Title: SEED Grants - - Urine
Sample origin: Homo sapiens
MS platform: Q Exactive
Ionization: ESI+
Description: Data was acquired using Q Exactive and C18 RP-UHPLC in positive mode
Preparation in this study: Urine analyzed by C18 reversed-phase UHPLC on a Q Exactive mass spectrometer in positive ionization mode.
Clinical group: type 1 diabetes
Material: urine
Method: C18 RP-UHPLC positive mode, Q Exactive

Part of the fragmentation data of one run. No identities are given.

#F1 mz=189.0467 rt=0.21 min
strong (>30%): 119.0300 147.0248
medium (5-30%): 101.0194 118.0460 129.0142 137.0405 148.0258 161.0517 165.0354 179.0622
weak (<5%): 120.0308 136.0566

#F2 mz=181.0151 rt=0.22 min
strong (>30%): 105.0334
medium (5-30%): 106.0367
weak (<5%): 95.0490 124.0393 135.0552 157.0041

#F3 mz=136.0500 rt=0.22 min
strong (>30%): 119.0301
medium (5-30%): 61.0400 91.0541 100.0243 101.0194 118.0349 120.0311 121.0274
weak (<5%): 81.0336 84.9597 99.0441 102.0221 109.0285 118.0460 128.0191 131.0189 136.0492

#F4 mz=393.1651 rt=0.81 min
strong (>30%): 188.0704
medium (5-30%): 114.0661 146.0599 189.0733 205.0970
weak (<5%): 144.0806 159.0916

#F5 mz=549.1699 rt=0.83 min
strong (>30%): 188.0704
medium (5-30%): 146.0598 189.0736 205.0970
weak (<5%): 144.0806 159.0916

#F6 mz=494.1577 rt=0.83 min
strong (>30%): 188.0704
medium (5-30%): 122.0269 127.0388 146.0598 164.0374 189.0738 205.0970 306.0432
weak (<5%): 144.0808 159.0914 211.0569

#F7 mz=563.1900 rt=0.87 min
strong (>30%): 188.0704
medium (5-30%): 121.0282 146.0599 189.0737 196.0603 205.0970
weak (<5%): 144.0807 159.0917

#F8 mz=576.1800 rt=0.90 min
strong (>30%): 121.0283 188.0705 196.0603
medium (5-30%): 146.0599 205.0970
weak (<5%): 122.0321 189.0740 197.0638

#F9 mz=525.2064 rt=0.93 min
strong (>30%): 188.0705
medium (5-30%): 146.0600 189.0740 205.0971
weak (<5%): 136.0616 144.0809 148.0607 159.0918

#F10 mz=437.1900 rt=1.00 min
strong (>30%): 188.0704 205.0970
medium (5-30%): 61.0401 114.0663 146.0599 189.0739
weak (<5%): 165.0913 183.1013 205.0645

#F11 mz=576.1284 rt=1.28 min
strong (>30%): 192.0330 210.0436 236.0228 254.0332 327.1011 397.0704
medium (5-30%): 228.0542 272.0434 353.0807 398.0738 415.0810
weak (<5%): 56.9651 211.0471 218.0114 237.0264 255.0365 345.1120 416.0837

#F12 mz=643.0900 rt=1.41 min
strong (>30%): 105.0334 223.0279 236.0226 254.0331 302.9836 384.0751 464.0324
medium (5-30%): 134.0963 180.0658 197.1281 210.0436 241.0380 320.9936 385.0786 402.0852
weak (<5%): 205.0179 259.0928 465.0388

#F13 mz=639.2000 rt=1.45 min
strong (>30%): 237.0907 255.1012 460.1388
medium (5-30%): 97.9911 116.0019 134.0122 142.0174 160.0281 188.0593 214.0745 273.1114 416.1484 461.1437
weak (<5%): 170.0482 238.0740 256.0835 277.0855 299.0891

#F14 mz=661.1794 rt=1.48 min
strong (>30%): 259.0749 277.0853
medium (5-30%): 116.0018 134.0124 142.0175 160.0277 192.0327 206.0489 224.0599 260.0558 321.0752 438.1315 482.1232
weak (<5%): 97.9912 171.0761 188.0382 210.0439 483.1255

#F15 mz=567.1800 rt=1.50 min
strong (>30%): 259.0749 277.0852
medium (5-30%): 116.0017 134.0125 142.0172 160.0280 192.0327 206.0486 260.0584 260.0827 303.0700 344.1280 567.1759
weak (<5%): 130.0503 218.0484 224.0589 321.0775 479.1939

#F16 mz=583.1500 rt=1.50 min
strong (>30%): 234.0210 274.0392 275.0464 293.0576 307.0367
medium (5-30%): 130.0496 157.9899 164.9996 175.0162 208.0055 232.0418 235.0243 273.0312 276.0300 294.0599 319.0367 360.0999 361.0836

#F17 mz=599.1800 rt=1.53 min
strong (>30%): 335.0667
medium (5-30%): 152.0316 206.0245 248.0357 287.1001 336.0687
weak (<5%): 204.0089 293.0541

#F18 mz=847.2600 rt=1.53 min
strong (>30%): 234.0209 274.0393 275.0460 293.0574 307.0365
medium (5-30%): 157.9895 175.0167 208.0060 232.0424 273.0313 319.0368 360.1011 361.0849 411.1012 480.1225 583.1494
weak (<5%): 246.0446 478.1396

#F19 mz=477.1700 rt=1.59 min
strong (>30%): 163.0754 223.0965
medium (5-30%): 61.0401 131.0491 137.0597 205.0858 224.0995
weak (<5%): 177.0907 241.1067 274.0386

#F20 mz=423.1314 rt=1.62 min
strong (>30%): 259.0751 277.0854
medium (5-30%): 116.0018 130.0499 134.0125 160.0277 206.0494 260.0584 260.0791 274.0394 319.1079 321.0749 339.0869 363.0961
weak (<5%): 91.0543 142.0173 192.0334 218.0485

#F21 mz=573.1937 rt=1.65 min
strong (>30%): 309.0817
medium (5-30%): 130.0501 241.0922 259.0752 265.0922 265.1180 277.0847 307.0850 309.1371 310.0855
weak (<5%): 84.0441 136.0758 173.0301 191.0396 206.0489 266.0972 287.1007 327.0736

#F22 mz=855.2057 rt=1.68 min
strong (>30%): 259.0751 277.0856
medium (5-30%): 206.0498 259.1010 287.1008 321.0752 511.1392 591.1010
weak (<5%): 228.1445 259.0476 259.1311 260.0812 265.0356 551.4255 553.1709 589.1509 630.0682 643.5622

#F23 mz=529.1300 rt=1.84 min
strong (>30%): 237.0908 255.1011 299.0906
medium (5-30%): 97.9914 116.0019 134.0122 175.0785 214.0751 256.0855 265.1157 273.1118 287.0975 289.0365 306.0623 317.1030 469.0944 487.1064
weak (<5%): 290.0397

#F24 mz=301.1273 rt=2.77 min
strong (>30%): 167.0702
medium (5-30%): 86.0964 168.0737 177.0545 199.1803 209.0808
weak (<5%): 107.0491 119.0855 130.0497 136.0755 149.0598 181.0862 225.0755 227.0908

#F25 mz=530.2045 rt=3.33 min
strong (>30%): 135.0803 233.1535
medium (5-30%): 147.0439 177.0909 215.1431
weak (<5%): 85.0283 122.0270 136.0840 173.0810 234.1569

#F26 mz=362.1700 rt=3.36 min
strong (>30%): 122.0270 139.1117 164.0376
medium (5-30%): 76.0217 118.0320 146.0270
weak (<5%): 61.0400 83.0492 93.0699

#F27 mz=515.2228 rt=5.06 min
strong (>30%): 149.0233 339.2506
medium (5-30%): 95.0854 167.0340 340.2537
weak (<5%): 71.0858 81.0700 119.0857 121.1012 150.0265 279.1591 303.2299

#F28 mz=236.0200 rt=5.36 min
strong (>30%): 98.9865 116.9971 135.0076 152.9737 159.0188 170.9842 177.0294
medium (5-30%): 74.9311 83.0216 134.9627 153.0179 170.9435 194.9961 195.0397
weak (<5%): 56.9652 161.1325 172.9429 213.0070

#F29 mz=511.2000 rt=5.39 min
strong (>30%): 187.0027 205.0132 233.0080 293.1412 311.1513
medium (5-30%): 126.9701 144.9804 162.9913 177.0185 214.9976 247.0237 275.0185 293.0293 312.1556 335.1617 353.1729 363.1483 391.1440

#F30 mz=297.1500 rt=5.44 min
strong (>30%): 61.0400 133.0647
medium (5-30%): 114.0656 232.9280
weak (<5%): 54.0069 60.0446 63.9737 69.0699 81.0699 91.0546 136.0618 139.1226 214.9741 250.9364 257.2319

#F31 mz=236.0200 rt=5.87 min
strong (>30%): 98.9865 116.9970 135.0075 152.9736 159.0189 170.9438 170.9843 177.0294
medium (5-30%): 83.0217 134.9630 152.9328 172.9424 172.9779 194.9955 195.0402 213.0065
weak (<5%): 74.9311 200.0460

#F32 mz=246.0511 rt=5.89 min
strong (>30%): 163.0025
medium (5-30%): 84.9597 98.9864 102.9702 116.9971 135.0078 144.9919 181.0131 205.0246
weak (<5%): 91.0542 101.9863 119.9968 129.0657 136.9854 177.9669 180.9754 186.0188 228.1227

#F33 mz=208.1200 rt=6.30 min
strong (>30%): 84.9597 143.9968
medium (5-30%): 102.9701 120.9806 125.9860 149.0603 167.0562 190.1073
weak (<5%): 58.0656 115.9640 117.9596 120.0807 125.0960 162.0076 172.0973 181.0973

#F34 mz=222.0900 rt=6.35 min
strong (>30%): 105.0334 135.0075 181.0719 194.0922 222.0881
medium (5-30%): 98.9867 106.0368 116.9970 132.9694 156.9696 158.0237 180.0654
weak (<5%): 61.0401 137.0708 149.9964 153.0178 157.9735 163.0029

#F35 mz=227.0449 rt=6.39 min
strong (>30%): 84.9597 163.0026
medium (5-30%): 98.9865 101.9861 102.9701 114.0662 116.9972 117.9796 119.9968 135.0077 144.9921 161.9697 181.0132 186.0179
weak (<5%): 86.0963 100.1122 116.9717 120.9807

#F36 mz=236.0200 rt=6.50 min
strong (>30%): 98.9864 116.9969 135.0075 152.9737 159.0190 170.9446 170.9842 177.0294
medium (5-30%): 74.9312 83.0217 134.9629 152.9331 153.0186 172.9426 172.9779 194.9959 195.0397 213.0055

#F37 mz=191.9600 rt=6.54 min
strong (>30%): 150.9356 168.9462
medium (5-30%): 132.9693 146.0599 151.0500
weak (<5%): 90.9033 108.9137 132.9249 141.0250 145.1012 146.0965 150.9805 169.0199 174.1125 186.9566 191.9622

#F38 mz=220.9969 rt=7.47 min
strong (>30%): 105.0334
medium (5-30%): 89.9636 90.0548 132.9690 149.9956 155.9334 156.9696 181.0719 194.0922
weak (<5%): 84.0809 130.0498 131.9852 160.9644 175.9756 178.9753 180.0651

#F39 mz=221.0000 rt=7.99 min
strong (>30%): 105.0334
medium (5-30%): 90.0549 155.9335 156.9695 180.0651 181.0718 194.0920
weak (<5%): 80.9480 84.0810 88.0391 137.9228 149.9955

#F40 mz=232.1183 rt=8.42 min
strong (>30%): 150.9356 168.9462
medium (5-30%): 149.9391 167.9492 191.9621 214.1438
weak (<5%): 74.8922 109.0756 123.9727 125.9661 158.0817 167.9619 186.0912 232.1162

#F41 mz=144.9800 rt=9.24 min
strong (>30%): 121.9661
medium (5-30%): 62.9294 103.9555 144.9821
weak (<5%): 98.0964

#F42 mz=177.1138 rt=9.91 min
strong (>30%): 136.0482
medium (5-30%): 177.1133
weak (<5%): 82.0525 114.0913 135.0788 153.9378 160.0093

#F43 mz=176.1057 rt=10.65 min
strong (>30%): 136.0481
medium (5-30%): 135.0795
weak (<5%): 82.0531 134.0714 135.0914 136.0865 164.7926 176.1049

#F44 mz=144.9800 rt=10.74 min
strong (>30%): 121.9661
medium (5-30%): 62.9294 103.9555 144.9821
weak (<5%): 98.0964

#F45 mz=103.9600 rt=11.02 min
strong (>30%): 58.0656
medium (5-30%): 61.0401
weak (<5%): 59.0606 62.0369 62.0433 62.9295 93.9801 95.0493

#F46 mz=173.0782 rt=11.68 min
strong (>30%): 173.0783
medium (5-30%): 91.0291 132.0555
weak (<5%): 86.0960 133.0633

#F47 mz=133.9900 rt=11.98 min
strong (>30%): 79.0093 89.0019 90.0006 91.0004 99.0059
medium (5-30%): 60.9580 61.0400 70.0042 77.0129 78.0109 88.0145 98.0072 100.0057 101.0111 102.0251 117.9594 119.9571 121.9565

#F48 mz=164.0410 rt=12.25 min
strong (>30%): 84.9597 141.0249 164.0410
medium (5-30%): 61.0401 98.9865 102.9702 113.9636 116.9969 118.9672 119.9752 120.9808 131.9742 132.9693 135.0075 139.0292 139.9821 140.9721 150.9801

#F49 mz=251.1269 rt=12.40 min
strong (>30%): 150.9355 168.9461 210.9678
medium (5-30%): 61.0400 132.9690 193.0013 208.9539 209.1176 211.1078
weak (<5%): 81.0338 148.9767 149.9388 149.9956 167.9494 174.9917 186.9556 191.9820 251.1237
